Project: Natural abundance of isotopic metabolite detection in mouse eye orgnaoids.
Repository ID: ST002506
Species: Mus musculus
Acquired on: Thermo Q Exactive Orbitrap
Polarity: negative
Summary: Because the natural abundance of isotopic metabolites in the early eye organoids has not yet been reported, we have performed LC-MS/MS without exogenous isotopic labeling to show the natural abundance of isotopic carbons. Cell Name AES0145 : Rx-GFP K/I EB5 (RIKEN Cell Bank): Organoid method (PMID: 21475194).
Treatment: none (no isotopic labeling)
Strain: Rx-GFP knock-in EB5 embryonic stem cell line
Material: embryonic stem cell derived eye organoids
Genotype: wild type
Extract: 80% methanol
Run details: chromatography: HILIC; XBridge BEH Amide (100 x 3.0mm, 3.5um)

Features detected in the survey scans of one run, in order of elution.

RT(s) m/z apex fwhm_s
428 126.9981 1.3e6 18
428 116.0716 1.3e6 11
429 142.9728 1.7e6 33
429 87.9732 1.4e6 32
429 193.9790 1.2e6 33
431 92.0350 2.0e7 11
431 70.9461 2.9e6 37
431 72.9432 2.0e6 7
431 195.9760 1.6e6 33
431 89.0471 9.9e5 18
432 130.8892 4.1e6 18
434 89.0248 2.5e8 10
434 94.9257 2.6e6 7
436 92.9286 3.8e6 26
436 139.9845 1.2e6 13
437 89.0221 1.6e6 21
441 92.0350 2.5e7 8
444 105.0380 2.5e6 10
445 89.0249 2.5e8 6
450 128.0352 1.2e8 18
450 129.0386 6.4e6 18
450 149.0550 2.4e6 36
450 164.0119 2.0e6 15
450 123.0483 1.6e6 16
450 145.0617 1.6e6 24
450 77.0156 1.2e6 31
450 108.0296 1.1e6 18
450 215.0327 1.0e6 21
452 89.0029 2.3e6 10
452 200.0482 1.7e6 18
452 132.0123 1.5e6 8
452 142.0508 1.4e6 31
452 108.9018 1.3e6 28
452 235.0722 1.1e6 10
454 89.0248 1.2e9 6
454 125.0010 1.3e7 18
454 190.0720 2.7e6 8
454 158.0821 1.1e6 29
455 89.0218 6.9e6 8
455 89.0338 1.8e6 14
455 88.9357 1.7e6 11
457 92.0349 6.6e7 10
457 129.0557 1.9e7 29
457 89.0221 7.8e6 31
457 89.0469 5.4e6 6
457 89.0019 4.9e6 10
457 87.0092 4.0e6 29
457 89.1132 3.0e6 8
457 103.0406 1.8e6 89
457 115.0399 1.8e6 27
457 89.0158 1.7e6 8
457 131.0712 1.5e6 84
457 88.9372 1.4e6 11
457 90.0193 1.4e6 119
457 131.0842 1.3e6 6
458 89.0248 1.1e9 6
458 130.0506 2.6e6 13
458 146.9829 1.1e6 13
460 218.1032 1.4e8 13
460 164.0716 6.6e7 14
460 254.0799 2.8e7 13
460 187.0419 2.1e7 8
460 186.0455 4.9e6 8
460 437.2142 2.0e6 8
460 203.0824 1.8e6 14
460 147.0450 1.2e6 13
462 89.0248 1.3e9 11
462 221.0121 7.1e6 6
462 130.0952 1.0e6 29
463 92.0350 5.6e7 6
463 88.0409 1.3e7 11
463 229.0482 4.3e6 10
463 130.0913 3.7e6 26
463 130.0815 3.3e6 18
463 127.0513 1.8e6 68
463 131.0845 1.7e6 24
463 130.0805 1.3e6 16
463 74.0248 1.2e6 16
465 130.0872 6.6e8 27
465 131.0905 4.4e7 29
465 114.0559 8.8e6 16
465 221.0527 5.6e6 11
465 134.0470 4.1e6 21
465 134.8946 1.6e6 8
466 160.0614 3.5e6 13
466 130.1265 2.3e6 18
466 130.0468 2.1e6 19
466 223.0498 1.8e6 13
468 90.0283 2.1e7 10
468 117.0555 1.8e6 103
470 89.0476 2.5e6 16
471 92.0350 5.6e7 16
473 89.0249 5.6e8 6
474 212.0902 2.1e6 23
476 89.0024 2.5e6 21
476 89.1132 1.7e6 11
476 130.2434 1.5e6 16
476 129.9301 1.2e6 21
479 91.0509 3.3e6 26
479 201.0254 2.7e6 34
479 130.1279 2.1e6 14
479 219.0772 1.6e6 14
479 217.0827 1.4e6 8
479 111.0199 1.3e6 110
479 256.0590 1.2e6 13
481 88.0409 1.5e7 18
481 215.0326 6.4e6 14
481 134.0471 3.6e6 74
481 149.0470 2.8e6 26
481 167.0656 1.7e6 178
481 75.0088 1.5e6 11
481 328.1070 9.6e5 18
482 146.0458 1.8e7 13
482 114.0559 1.0e7 23
482 116.0352 1.1e6 18
484 89.0248 4.6e8 16
484 105.0380 1.8e7 53
484 74.0248 2.0e6 14
487 89.0028 2.0e6 13
487 130.0831 1.2e6 13
489 148.0437 5.7e7 27
489 150.0394 2.7e6 26
489 308.0985 1.8e6 24
489 130.0611 9.4e5 32
491 92.0350 4.9e7 6
491 89.1131 9.9e5 8
494 112.0515 5.0e6 42
497 74.0248 1.6e6 10
500 116.0671 1.8e6 16
503 90.0283 1.5e7 8
503 112.0516 4.7e6 10
503 89.0470 2.0e6 10
503 130.0608 1.1e6 18
505 89.0025 1.9e6 13
505 383.1225 1.6e6 21
505 399.0964 1.4e6 21
505 74.0248 1.3e6 19
505 314.1187 1.0e6 24
507 180.0666 1.2e8 26
507 128.0353 1.0e8 26
507 366.1502 1.0e6 16
508 218.1032 1.1e7 16
508 221.0527 4.8e6 11
508 199.9692 2.9e6 11
508 245.0431 2.6e6 16
508 203.0673 1.7e6 11
508 223.0498 1.5e6 10
511 105.0381 1.7e7 55
511 88.0409 1.4e7 26
511 91.0510 3.4e6 10
511 92.9287 1.5e6 16
511 116.1045 1.4e6 8
511 76.0397 1.3e6 128
513 112.0516 5.3e6 5
513 116.0750 2.5e6 32
513 89.0022 1.6e6 10
515 116.0378 1.4e6 16
516 116.0716 4.2e8 31
516 105.0196 4.2e6 18
516 360.1301 3.8e6 14
516 217.0482 3.3e6 16
516 196.0615 3.1e6 19
516 117.0687 1.3e6 23
518 117.0749 2.2e7 23
518 198.0746 1.8e6 27
518 116.2033 1.1e6 19
518 116.0771 1.1e6 27
520 296.1349 5.7e6 19
520 116.0388 1.3e6 27
521 116.1055 1.6e6 14
523 91.0315 2.3e6 74
523 121.0294 2.0e6 119
524 89.0248 4.2e8 13
524 92.0350 4.6e7 19
524 71.0139 3.4e6 13
524 130.0608 1.2e6 23
526 89.0473 1.8e6 24
526 89.0017 1.5e6 11
528 135.0298 1.8e7 16
528 124.0073 2.1e6 26
529 215.0327 3.2e7 40
532 89.0249 3.6e8 6
532 113.0244 4.0e6 13
536 89.0248 3.9e8 16
536 88.0409 1.3e7 13
536 71.0139 5.3e6 18
536 143.0349 3.4e6 27
536 115.0593 3.3e6 32
536 91.0509 3.1e6 13
536 87.0092 2.3e6 84
537 114.0560 6.3e7 34
537 179.0561 4.3e7 27
537 101.0250 9.0e6 29
537 161.0455 8.5e6 26
537 119.0348 7.5e6 27
537 239.0770 6.4e6 27
537 269.0875 5.7e6 29
537 113.0244 5.0e6 15
537 294.1192 2.3e6 19
537 60.0170 1.8e6 74
